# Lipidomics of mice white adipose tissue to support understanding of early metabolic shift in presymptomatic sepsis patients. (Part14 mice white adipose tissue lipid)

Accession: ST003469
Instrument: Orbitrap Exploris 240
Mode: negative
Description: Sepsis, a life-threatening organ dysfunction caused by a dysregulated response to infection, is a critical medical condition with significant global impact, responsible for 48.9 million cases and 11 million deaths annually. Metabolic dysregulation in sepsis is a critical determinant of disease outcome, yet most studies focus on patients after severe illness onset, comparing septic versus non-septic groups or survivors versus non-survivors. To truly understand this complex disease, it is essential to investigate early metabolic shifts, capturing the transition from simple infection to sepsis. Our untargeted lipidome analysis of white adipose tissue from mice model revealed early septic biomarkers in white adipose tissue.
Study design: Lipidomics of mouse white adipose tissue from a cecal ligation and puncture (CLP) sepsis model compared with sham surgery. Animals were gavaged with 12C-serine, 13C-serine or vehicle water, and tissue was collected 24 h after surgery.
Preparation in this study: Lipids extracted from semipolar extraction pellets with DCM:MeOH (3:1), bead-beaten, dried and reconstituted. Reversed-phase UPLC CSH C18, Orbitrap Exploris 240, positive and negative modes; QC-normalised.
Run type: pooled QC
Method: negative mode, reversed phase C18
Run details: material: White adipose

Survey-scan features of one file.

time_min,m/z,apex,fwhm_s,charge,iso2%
0.86,336.025,5.1e5,3,-,-
0.86,325.996,4.8e5,3,-,-
0.86,638.008,3.8e5,4,1,-
0.86,423.891,3.3e5,4,-,-
0.86,433.920,3.3e5,6,-,-
0.86,425.888,3.2e5,3,-,-
0.86,345.032,3.1e5,3,-,-
0.86,627.981,2.9e5,5,1,74
0.86,327.993,2.9e5,3,-,-
0.87,461.000,1.2e6,5,1,-
0.87,495.048,4.1e5,3,-,-
0.87,535.019,3.5e5,2,1,28
0.87,469.897,2.8e5,3,-,-
0.88,642.033,1.7e6,3,1,63
0.88,623.109,1.2e6,3,1,-
0.88,568.129,8.3e5,3,1,-
0.88,311.169,7.7e5,5,1,-
0.88,301.023,6.2e5,4,1,-
0.88,712.029,5.7e5,3,1,48
0.88,702.000,4.0e5,2,-,-
0.88,650.067,3.6e5,2,1,-
0.88,475.969,2.7e5,7,-,-
0.88,703.998,2.6e5,3,-,-
0.89,313.078,2.0e6,3,1,12
0.89,756.073,1.2e6,3,1,41
0.89,300.026,1.1e6,5,-,-
0.89,456.005,8.8e5,5,1,-
0.89,497.954,8.0e5,5,1,42
0.89,606.056,7.0e5,5,1,40
0.89,651.122,6.7e5,3,1,30
0.89,396.001,5.9e5,3,1,22
0.89,678.080,5.7e5,3,1,-
0.89,697.127,5.6e5,3,1,-
0.89,525.989,5.3e5,5,-,-
0.89,716.053,4.6e5,3,1,-
0.89,592.005,4.6e5,5,1,33
0.89,425.053,3.5e5,5,-,-
0.89,479.029,3.3e5,4,1,-
0.89,474.991,3.2e5,4,1,-
0.90,388.155,1.9e6,4,1,-
0.90,451.966,1.1e6,5,1,-
0.90,445.976,1.1e6,5,1,-
0.90,507.983,8.4e5,4,1,-
0.90,470.978,6.3e5,5,1,21
0.90,460.949,5.0e5,5,1,47
0.90,473.054,4.3e5,5,-,-
0.90,401.052,3.7e5,3,-,-
0.91,441.937,1.2e6,5,1,-
0.91,740.041,5.8e5,3,1,46
0.91,497.034,3.1e5,10,-,-
0.92,209.013,1.2e6,3,-,-
0.92,666.059,1.0e6,3,1,33
0.93,415.032,2.3e6,4,1,14
0.93,433.956,1.7e6,3,1,44
0.93,443.985,9.4e5,3,1,-
0.93,423.927,6.6e5,3,1,69
0.94,221.842,3.1e5,9,-,-
0.95,210.950,5.6e5,10,-,-
0.95,219.845,4.0e5,9,-,-
0.95,562.315,2.8e5,4,1,-
0.96,473.073,3.3e5,5,1,26
0.96,491.999,2.9e5,4,1,46
0.96,207.837,2.7e5,11,-,-
0.97,325.184,5.7e5,8,1,-
0.99,537.931,4.6e5,5,1,55
0.99,225.025,4.1e5,5,-,-
0.99,547.960,3.3e5,7,1,29
1.00,551.983,1.8e6,5,1,53
1.00,562.012,1.5e6,5,1,23
1.00,533.059,1.1e6,5,1,27
1.00,501.099,2.7e5,5,-,-
1.01,517.968,1.4e6,3,1,23
1.01,497.910,1.3e6,3,1,90
1.01,612.330,7.6e5,5,1,-
1.01,519.006,4.7e5,7,-,-
1.01,501.904,4.0e5,3,1,-
1.02,359.084,1.6e6,4,1,9
1.02,740.042,1.3e6,3,1,53
1.02,716.052,8.1e5,3,1,82
1.02,651.122,4.9e5,3,-,-
1.02,401.052,4.5e5,4,-,-
1.02,349.055,3.6e5,3,-,-
1.02,678.080,3.5e5,3,-,-
1.02,652.122,3.3e5,3,-,-
1.04,524.278,1.1e6,4,1,-
1.04,475.053,6.2e5,3,-,-
1.04,565.012,5.2e5,7,1,22
1.04,583.937,4.3e5,3,-,-
1.04,295.228,3.4e5,5,-,-
1.05,756.072,2.4e6,2,1,41
1.05,533.998,1.9e6,3,1,25
1.05,588.330,1.1e6,6,1,-
1.05,816.039,6.9e5,3,-,-
1.05,477.050,6.2e5,4,-,-
1.05,792.050,5.4e5,2,-,-
1.05,551.915,4.7e5,3,-,-
1.05,894.040,4.6e5,3,-,-
1.05,892.039,4.4e5,3,-,-
1.05,818.039,4.3e5,7,1,-
1.05,579.064,4.1e5,4,-,-
1.05,794.048,4.1e5,4,-,-
1.05,538.315,3.2e5,8,-,-
1.05,293.212,3.0e5,5,-,-
1.05,597.989,2.8e5,3,-,-
1.06,449.043,2.0e6,3,1,34
1.06,599.060,1.4e6,3,1,-
1.06,517.935,1.3e6,5,1,-
1.06,393.070,1.2e6,2,-,-
1.06,345.032,9.8e5,3,-,-
1.06,521.082,9.6e5,3,-,-
1.06,906.090,7.5e5,3,1,-
1.06,452.072,6.6e5,3,-,-
1.06,375.024,6.4e5,3,1,-
1.06,439.077,6.2e5,3,-,-
1.06,431.032,5.7e5,3,1,-
1.06,536.947,5.0e5,3,-,-
1.06,203.074,4.6e5,4,-,-
1.06,754.094,4.4e5,3,-,-
1.06,495.048,4.1e5,3,-,-
1.06,573.032,3.3e5,5,-,-
1.06,479.047,3.0e5,3,-,-
1.06,445.085,2.9e5,5,-,-
1.07,564.330,2.0e6,7,-,-
1.07,203.087,1.4e6,4,-,-
1.07,801.138,1.3e6,3,1,-
1.07,317.037,9.4e5,3,-,-
1.07,867.070,9.1e5,3,-,-
1.07,785.168,4.2e5,2,-,-
1.07,201.071,2.8e5,5,-,-
1.08,470.020,8.2e5,4,1,30
1.08,552.273,3.6e5,3,-,-
1.08,784.993,3.2e5,3,-,-
1.08,549.917,3.2e5,4,-,-
1.08,516.025,3.1e5,3,-,-
1.08,357.013,2.8e5,7,-,-
1.09,864.090,1.5e6,5,1,-
1.09,845.165,1.3e6,4,1,67
1.09,500.278,1.3e6,3,1,-
1.09,582.002,9.5e5,5,1,-
1.09,530.024,7.6e5,5,1,-
1.09,553.048,4.7e5,4,1,-
1.09,546.073,3.0e5,5,-,-
1.09,519.078,2.8e5,6,-,-
1.11,814.061,1.1e6,4,1,-
1.11,571.973,1.1e6,5,1,52
1.11,221.155,7.1e5,3,-,-
1.11,826.117,6.3e5,5,1,-
1.11,339.200,4.9e5,6,-,-
1.11,547.073,4.7e5,5,-,-
1.11,565.334,4.5e5,7,-,-
1.11,477.068,3.4e5,4,-,-
1.12,419.050,1.8e6,3,1,25
1.12,515.957,1.4e6,5,1,-
1.12,519.995,8.9e5,6,1,-
1.12,860.066,6.6e5,3,-,-
1.12,861.067,5.9e5,3,1,-
1.12,850.038,5.8e5,3,1,93
1.12,544.997,5.0e5,5,-,-
1.12,600.007,4.0e5,5,1,-
1.12,543.915,3.7e5,4,1,65
1.12,475.071,3.6e5,5,-,-
1.12,553.944,3.2e5,3,-,-
1.12,545.998,2.9e5,3,-,-
1.13,535.019,1.8e6,5,1,16
1.13,476.278,5.8e5,3,-,-
1.13,534.969,4.2e5,5,1,56
1.13,509.966,4.1e5,5,1,-
1.13,571.054,3.3e5,5,-,-
1.13,589.980,2.9e5,5,1,-
1.14,551.983,1.6e6,7,1,59
1.14,533.059,1.3e6,7,1,29
1.14,562.012,1.2e6,6,1,-
1.14,528.273,5.2e5,4,1,-
1.14,904.110,2.6e5,7,1,-
1.17,609.038,2.0e6,3,1,29
1.17,617.934,6.6e5,3,1,87
1.17,627.963,4.9e5,3,1,57
1.17,581.043,2.7e5,3,1,38
1.19,551.051,5.2e5,3,1,-
1.19,559.946,2.6e5,3,1,69
1.20,581.957,9.2e5,5,1,57
1.20,591.986,4.9e5,5,1,35
1.22,298.047,2.9e5,3,-,-
1.23,297.047,1.2e6,4,-,-
1.24,626.002,1.2e6,5,1,67
1.24,636.031,1.1e6,4,1,32
1.24,607.077,1.0e6,5,1,31
1.27,489.050,2.6e6,4,1,20
1.27,507.975,2.3e6,4,1,55
1.27,518.004,1.2e6,4,1,-
1.27,497.946,9.2e5,4,1,85
1.27,283.031,5.7e5,4,-,-
1.27,256.955,5.4e5,18,-,-
1.28,563.033,1.0e6,4,1,31
1.28,571.929,5.3e5,4,1,82
1.29,219.845,5.7e5,13,-,-
1.29,207.837,3.4e5,12,-,-
1.29,205.840,3.3e5,12,-,-
1.30,221.842,4.3e5,12,-,-
1.30,473.282,4.3e5,5,1,-
1.30,215.868,2.9e5,13,-,-
1.31,206.973,2.5e6,17,-,-
1.32,210.950,6.5e5,17,-,-
1.32,221.025,3.0e5,17,-,-
1.33,566.346,1.7e6,4,1,6
1.35,597.988,1.5e6,3,1,-
1.35,526.090,7.5e5,3,1,21
1.35,417.135,6.2e5,3,1,-
1.35,551.069,5.4e5,4,1,29
1.35,818.180,4.4e5,3,1,52
1.35,436.060,4.1e5,3,1,31
1.35,445.085,4.0e5,3,-,-
1.35,560.016,3.4e5,3,1,-
1.35,507.062,3.2e5,5,-,-
1.36,904.111,1.4e6,4,1,65
1.36,509.100,1.3e6,4,1,-
1.36,591.955,1.0e6,4,1,15
1.36,549.988,4.5e5,4,1,-
1.36,653.082,3.9e5,4,1,36
1.36,426.031,2.9e5,4,-,-
1.36,530.024,2.9e5,5,-,-
1.36,582.000,2.7e5,5,-,-
1.37,828.113,6.0e5,3,1,54
1.38,511.962,2.4e6,5,1,81
1.38,515.956,5.6e5,5,-,-
1.39,575.923,7.7e5,3,-,-
1.39,423.073,3.0e5,5,-,-
1.40,962.098,1.8e6,2,1,-
1.40,298.047,1.3e6,7,-,-
1.40,902.131,1.0e6,2,-,-
1.40,299.043,8.2e5,6,-,-
1.40,227.005,7.8e5,3,-,-
1.40,483.041,4.0e5,3,1,-
1.41,478.294,8.8e5,4,1,-
1.41,226.007,8.6e5,3,-,-
1.41,620.092,3.8e5,6,-,-
1.41,431.032,2.7e5,3,-,-
1.41,623.028,2.7e5,8,-,-
1.42,487.112,8.6e5,5,1,33
1.42,452.278,7.8e5,4,-,-
1.42,627.067,7.4e5,6,-,-
1.42,551.086,6.4e5,6,-,-
1.42,621.092,6.2e5,7,1,50
1.42,604.043,6.2e5,8,-,-
1.42,645.072,4.9e5,7,1,-
1.42,628.067,4.9e5,5,1,-
1.42,533.118,4.0e5,5,1,-
1.42,549.090,4.0e5,6,-,-
1.42,998.197,3.8e5,5,-,-
1.42,663.997,3.6e5,6,-,-
1.42,674.026,3.5e5,6,1,-
1.42,1020.160,3.2e5,5,1,85
1.42,735.996,2.8e5,4,-,-
1.42,551.012,2.7e5,5,-,-
1.43,993.202,2.7e6,5,1,83
1.43,507.121,1.6e6,4,1,18
1.43,445.084,1.6e6,3,1,24
1.43,589.955,1.6e6,3,-,-
1.43,599.986,1.5e6,5,1,29
1.43,203.087,1.4e6,6,-,-
1.43,419.051,1.1e6,3,1,-
1.43,497.092,1.1e6,5,1,52
1.43,501.069,1.1e6,4,-,-
1.43,656.020,1.1e6,7,1,32
1.43,594.014,7.8e5,8,1,-
1.43,491.090,7.4e5,3,1,-
1.43,544.038,6.2e5,5,1,39
1.43,1438.271,5.1e5,5,1,101
1.43,377.039,5.1e5,3,-,-
1.43,983.118,5.0e5,3,1,-
1.43,561.040,4.8e5,5,1,-
1.43,301.006,4.8e5,3,-,-
1.43,593.097,4.4e5,6,1,-
1.43,203.074,4.3e5,4,-,-
1.43,201.071,2.9e5,4,-,-
1.44,645.992,1.1e6,8,1,58
1.44,608.013,9.7e5,3,-,-
1.44,974.154,8.5e5,5,1,-
1.44,590.042,8.0e5,5,1,42
1.44,526.091,7.4e5,4,-,-
1.44,610.014,3.9e5,3,-,-
1.44,357.013,3.0e5,8,-,-
1.44,407.156,2.7e5,6,-,-
1.44,570.846,2.6e5,6,-,-
1.45,583.985,4.3e5,8,1,-
1.46,493.069,1.2e6,3,1,22
1.46,623.954,6.0e5,8,1,56
1.46,621.957,5.4e5,6,1,-
1.46,552.087,2.6e5,6,-,-
1.49,589.979,2.0e6,8,1,-
1.49,485.338,7.8e5,4,-,-
1.49,619.016,4.7e5,8,1,-
1.49,648.990,3.2e5,8,-,-
1.50,678.977,1.3e6,3,1,-
1.50,387.097,5.1e5,5,1,21
1.50,677.981,2.9e5,3,-,-
1.51,521.991,3.3e5,5,1,58
1.52,591.987,9.2e5,3,1,30
1.52,426.103,6.4e5,3,-,-
1.52,299.026,4.9e5,5,-,-
1.52,462.080,4.0e5,3,-,-
1.52,428.099,3.2e5,3,-,-
1.52,464.077,3.2e5,3,-,-
1.53,563.033,1.7e6,5,1,27
1.53,581.957,1.6e6,4,1,54
1.53,637.053,1.2e6,4,1,30
1.53,655.977,9.8e5,3,1,64
1.53,433.103,9.2e5,6,1,25
1.53,549.070,7.3e5,5,1,21
1.53,645.948,5.1e5,3,1,92
1.53,666.005,4.6e5,3,1,37
1.53,567.996,2.9e5,5,1,47
1.54,571.929,5.4e5,6,1,88
1.54,557.967,2.6e5,5,1,87
1.55,627.982,1.5e6,3,1,66
1.55,609.059,1.5e6,3,1,38
1.55,638.011,8.4e5,3,1,34
1.56,653.086,1.3e6,5,1,-
1.56,575.070,6.5e5,5,1,-
1.57,449.043,2.6e6,5,1,24
1.57,493.069,2.0e6,4,1,20
1.57,521.082,1.8e6,5,1,28
1.57,663.958,1.8e6,5,1,102
1.57,609.036,1.4e6,3,1,22
1.57,371.066,1.2e6,4,1,18
1.57,585.099,6.3e5,5,1,30
1.57,617.934,5.8e5,4,1,88
1.57,1054.127,5.7e5,5,1,78
1.57,1132.105,4.1e5,4,1,74
1.57,602.088,3.2e5,5,1,36
1.58,673.987,2.3e6,4,1,68
1.58,684.015,1.3e6,4,1,44
1.58,667.953,6.1e5,5,1,21
1.62,436.283,6.3e5,5,1,-
1.62,205.840,3.3e5,25,-,-
1.64,207.837,3.5e5,28,-,-
1.66,700.021,1.3e6,4,1,74
1.66,681.096,1.0e6,4,1,35
1.66,710.049,8.0e5,3,1,51
1.66,219.175,2.7e5,5,-,-
1.67,478.134,1.8e6,4,1,60
1.67,655.976,1.0e6,8,1,69
1.67,488.163,7.6e5,4,1,28
1.67,666.005,7.3e5,7,1,36
1.67,299.026,7.0e5,7,-,-
1.67,498.192,4.0e5,4,1,-
1.67,469.238,3.6e5,3,1,-
1.68,701.981,1.3e6,3,1,71
1.68,521.082,1.2e6,3,1,29
1.68,695.948,5.2e5,3,1,21
1.68,712.010,4.0e5,3,1,44
1.68,716.034,2.6e5,3,1,66
1.69,691.953,1.6e6,3,1,89
1.69,683.921,3.0e5,5,1,63
1.72,431.123,1.3e6,4,1,18
1.72,547.092,9.9e5,3,1,30
1.72,566.017,7.9e5,4,1,52
1.72,555.988,5.8e5,3,1,99
1.72,477.128,3.5e5,4,-,-
1.73,637.054,1.4e6,6,1,36
1.73,645.948,6.5e5,5,1,96
1.73,576.046,2.6e5,4,-,-
1.74,533.040,9.3e5,4,1,20
1.74,551.965,4.9e5,4,1,55
1.74,541.936,2.9e5,4,1,74
1.75,514.111,7.6e5,3,1,91
1.76,636.031,2.5e6,4,-,-
1.76,638.027,7.4e5,8,-,-
1.78,606.038,2.3e6,9,1,28
1.79,579.083,1.2e6,7,1,-
1.79,210.950,6.7e5,30,-,-
1.79,256.955,5.8e5,29,-,-
1.79,594.014,2.7e5,9,1,-
1.81,502.027,2.3e6,4,1,15
1.81,481.969,1.5e6,4,1,80
1.81,445.078,7.3e5,4,1,-
1.81,541.980,4.3e5,5,1,60
1.81,506.050,4.2e5,4,1,49
1.81,516.079,3.9e5,4,1,26
1.81,440.027,3.5e5,4,1,26
1.81,552.009,3.4e5,4,1,28
1.81,485.963,3.1e5,4,1,-
1.82,673.985,8.8e5,5,1,58
1.82,665.953,5.2e5,5,1,50
1.82,563.069,3.7e5,4,1,30
1.82,581.994,3.6e5,6,1,71
1.84,655.060,1.0e6,4,1,40
1.84,661.979,7.6e5,3,1,-
1.84,663.957,4.5e5,4,1,-
1.84,672.009,3.9e5,3,1,-
1.85,637.029,1.0e6,8,-,-
1.85,710.049,4.9e5,6,1,40
1.85,682.037,3.0e5,3,-,-
1.86,371.066,1.3e6,8,1,20
1.86,651.107,1.2e6,4,1,-
1.86,653.081,9.6e5,3,1,-
1.86,573.091,8.2e5,5,1,53
1.86,684.014,4.6e5,5,1,40
1.86,600.109,3.8e5,4,1,23
1.87,449.043,1.8e6,3,1,22
